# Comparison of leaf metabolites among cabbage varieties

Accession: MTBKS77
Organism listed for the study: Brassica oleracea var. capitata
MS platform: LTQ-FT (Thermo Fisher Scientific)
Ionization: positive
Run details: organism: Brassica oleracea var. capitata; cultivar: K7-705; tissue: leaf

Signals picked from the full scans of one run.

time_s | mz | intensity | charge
3132 | 731.463 | 9.3e3 | -
3133 | 816.657 | 2.8e4 | -
3133 | 376.021 | 2.8e4 | -
3133 | 541.281 | 1.3e4 | -
3133 | 309.004 | 9.4e3 | -
3133 | 1139.696 | 9.3e3 | -
3135 | 309.998 | 3.7e4 | -
3135 | 1118.794 | 8.8e3 | -
3135 | 816.640 | 8.7e3 | -
3136 | 1101.633 | 1.3e4 | -
3136 | 1123.830 | 8.5e3 | -
3136 | 438.379 | 8.4e3 | -
3138 | 799.534 | 2.1e4 | 1
3138 | 817.661 | 1.4e4 | -
3138 | 724.462 | 7.6e3 | -
3139 | 1385.825 | 1.6e4 | -
3139 | 1102.615 | 7.8e3 | -
3141 | 1215.557 | 1.3e4 | -
3141 | 794.535 | 1.2e4 | -
3142 | 1140.566 | 1.0e4 | -
3144 | 997.570 | 2.9e4 | 1
3144 | 1291.769 | 1.6e4 | -
3144 | 1134.748 | 1.4e4 | -
3144 | 1125.761 | 1.2e4 | -
3144 | 223.615 | 1.1e4 | -
3146 | 1495.714 | 1.9e4 | -
3146 | 607.335 | 1.5e4 | -
3147 | 725.375 | 3.6e4 | -
3147 | 607.240 | 3.4e4 | 1
3147 | 639.282 | 2.1e4 | -
3147 | 223.617 | 1.5e4 | -
3147 | 957.636 | 9.6e3 | -
3147 | 469.341 | 6.8e3 | -
3149 | 841.466 | 3.6e4 | -
3149 | 1213.487 | 1.2e4 | -
3150 | 655.277 | 3.8e4 | 1
3150 | 1124.757 | 3.0e4 | -
3150 | 606.284 | 1.9e4 | -
3150 | 1107.677 | 1.5e4 | -
3150 | 608.329 | 1.4e4 | -
3150 | 1216.565 | 1.1e4 | -
3150 | 1126.736 | 7.9e3 | -
3152 | 1105.668 | 3.5e4 | -
3152 | 1142.660 | 1.8e4 | -
3152 | 701.282 | 1.5e4 | -
3152 | 629.274 | 1.3e4 | -
3153 | 470.357 | 1.2e4 | -
3155 | 309.998 | 2.9e4 | -
3155 | 609.238 | 8.9e3 | -
3156 | 842.470 | 2.0e4 | -
3156 | 612.208 | 1.7e4 | -
3156 | 377.047 | 1.3e4 | -
3156 | 640.286 | 1.2e4 | -
3158 | 307.993 | 6.3e3 | -
3158 | 235.167 | 6.2e3 | -
3159 | 1123.534 | 2.6e4 | -
3159 | 606.284 | 1.6e4 | -
3159 | 718.540 | 9.0e3 | -
3161 | 376.021 | 2.2e4 | -
3161 | 1124.798 | 1.2e4 | -
3162 | 1123.506 | 1.1e4 | -
3162 | 380.015 | 6.5e3 | -
3164 | 482.405 | 1.0e4 | -
3164 | 1123.827 | 9.5e3 | -
3164 | 1114.729 | 9.5e3 | -
3165 | 378.018 | 1.9e4 | -
3165 | 1320.769 | 1.3e4 | -
3165 | 924.272 | 1.0e4 | -
3167 | 1106.672 | 3.3e4 | -
3168 | 1123.753 | 4.3e4 | -
3168 | 1139.578 | 1.5e4 | -
3168 | 1122.645 | 1.4e4 | -
3170 | 1219.782 | 1.2e4 | -
3170 | 223.617 | 1.1e4 | -
3170 | 1142.594 | 6.5e3 | -
3171 | 1124.506 | 9.8e3 | -
3173 | 817.660 | 1.0e4 | -
3173 | 702.476 | 9.8e3 | -
3173 | 1126.617 | 7.6e3 | -
3174 | 702.536 | 6.9e3 | -
3176 | 1036.777 | 1.0e4 | -
3176 | 237.187 | 8.0e3 | -
3176 | 628.175 | 7.1e3 | -
3177 | 710.485 | 1.0e4 | -
3179 | 731.462 | 1.5e4 | -
3179 | 430.372 | 1.3e4 | -
3179 | 610.211 | 1.1e4 | -
3179 | 1085.694 | 7.9e3 | -
3180 | 308.001 | 3.7e4 | -
3180 | 818.413 | 1.8e4 | 2
3180 | 1318.758 | 1.5e4 | -
3180 | 1295.770 | 1.4e4 | -
3180 | 1321.784 | 1.3e4 | -
3180 | 235.165 | 6.6e3 | -
3182 | 1123.792 | 1.4e4 | -
3182 | 733.478 | 1.4e4 | -
3182 | 497.111 | 1.4e4 | -
3182 | 738.508 | 1.1e4 | -
3182 | 1060.513 | 1.1e4 | -
3182 | 379.047 | 6.1e3 | -
3183 | 1315.738 | 1.5e4 | -
3183 | 726.333 | 8.1e3 | -
3185 | 1317.753 | 1.9e4 | -
3185 | 629.194 | 1.2e4 | -
3185 | 729.447 | 1.2e4 | -
3185 | 646.505 | 1.0e4 | -
3185 | 1023.784 | 8.2e3 | -
3186 | 730.450 | 1.2e4 | -
3186 | 740.523 | 1.0e4 | -
3186 | 1015.795 | 8.0e3 | -
3188 | 309.997 | 2.6e4 | -
3188 | 554.176 | 2.1e4 | -
3188 | 998.288 | 1.0e4 | -
3188 | 810.939 | 9.8e3 | -
3188 | 1153.154 | 9.1e3 | -
3188 | 575.503 | 6.2e3 | -
3190 | 1134.748 | 1.5e4 | -
3190 | 628.499 | 1.3e4 | -
3190 | 1296.775 | 1.1e4 | -
3190 | 851.252 | 9.8e3 | -
3190 | 777.233 | 8.9e3 | -
3191 | 707.431 | 6.4e3 | -
3193 | 308.000 | 3.4e4 | -
3194 | 1319.769 | 1.8e4 | -
3194 | 377.048 | 9.8e3 | -
3194 | 382.037 | 8.2e3 | -
3196 | 731.542 | 1.7e4 | -
3196 | 223.623 | 1.3e4 | -
3196 | 925.273 | 9.7e3 | -
3196 | 1101.609 | 7.4e3 | -
3196 | 495.122 | 6.2e3 | -
3197 | 609.270 | 1.7e4 | -
3197 | 726.326 | 1.2e4 | -
3197 | 742.539 | 1.2e4 | -
3197 | 269.814 | 1.1e4 | -
3197 | 223.619 | 8.5e3 | -
3197 | 381.030 | 7.1e3 | -
3197 | 1140.736 | 6.9e3 | -
3199 | 1219.780 | 1.7e4 | -
3199 | 1088.520 | 1.3e4 | -
3199 | 235.185 | 1.3e4 | -
3199 | 1140.580 | 1.2e4 | -
3199 | 1164.651 | 1.0e4 | -
3199 | 1020.751 | 1.0e4 | -
3200 | 381.035 | 4.5e4 | -
3200 | 811.402 | 1.4e4 | -
3202 | 308.000 | 3.8e4 | -
3202 | 725.495 | 2.7e4 | -
3202 | 376.021 | 1.9e4 | -
3202 | 584.473 | 1.5e4 | -
3202 | 376.051 | 8.2e3 | -
3202 | 1118.791 | 6.0e3 | -
3203 | 824.544 | 1.9e4 | -
3203 | 1139.576 | 1.9e4 | -
3203 | 610.211 | 1.1e4 | -
3203 | 235.165 | 1.1e4 | -
3203 | 716.554 | 9.3e3 | -
3205 | 852.247 | 1.3e4 | -
3205 | 359.743 | 1.2e4 | -
3205 | 1114.843 | 1.0e4 | -
3206 | 1084.491 | 6.5e3 | -
3208 | 733.477 | 1.1e4 | -
3208 | 871.525 | 8.7e3 | -
3208 | 728.367 | 8.0e3 | -
3208 | 873.582 | 8.0e3 | -
3208 | 610.305 | 7.6e3 | -
3208 | 726.391 | 7.2e3 | -
3210 | 382.029 | 3.1e4 | -
3210 | 1294.759 | 1.6e4 | -
3210 | 1119.653 | 1.2e4 | -
3211 | 495.114 | 4.2e4 | -
3211 | 703.510 | 2.5e4 | -
3211 | 352.259 | 1.4e4 | -
3211 | 1320.773 | 1.4e4 | -
3211 | 1123.792 | 1.2e4 | -
3211 | 430.371 | 1.2e4 | -
3211 | 1443.403 | 9.9e3 | -
3211 | 1121.732 | 8.1e3 | -
3213 | 776.234 | 1.2e4 | -
3213 | 497.111 | 1.1e4 | -
3213 | 810.436 | 7.1e3 | -
3214 | 493.117 | 3.9e4 | -
3214 | 266.232 | 1.6e4 | -
3214 | 379.046 | 1.1e4 | -
3214 | 804.576 | 1.1e4 | -
3216 | 617.420 | 1.9e4 | 1
3216 | 1218.776 | 1.9e4 | -
3216 | 686.484 | 1.4e4 | -
3216 | 1318.757 | 1.4e4 | -
3216 | 541.281 | 1.2e4 | -
3216 | 629.193 | 1.2e4 | -
3216 | 237.187 | 9.4e3 | -
3216 | 703.213 | 9.3e3 | -
3218 | 599.386 | 1.4e4 | -
3218 | 1062.509 | 1.2e4 | -
3218 | 1114.728 | 1.1e4 | -
3218 | 702.476 | 7.1e3 | -
3218 | 728.509 | 6.6e3 | -
3219 | 1153.154 | 1.1e4 | -
3219 | 359.751 | 1.1e4 | -
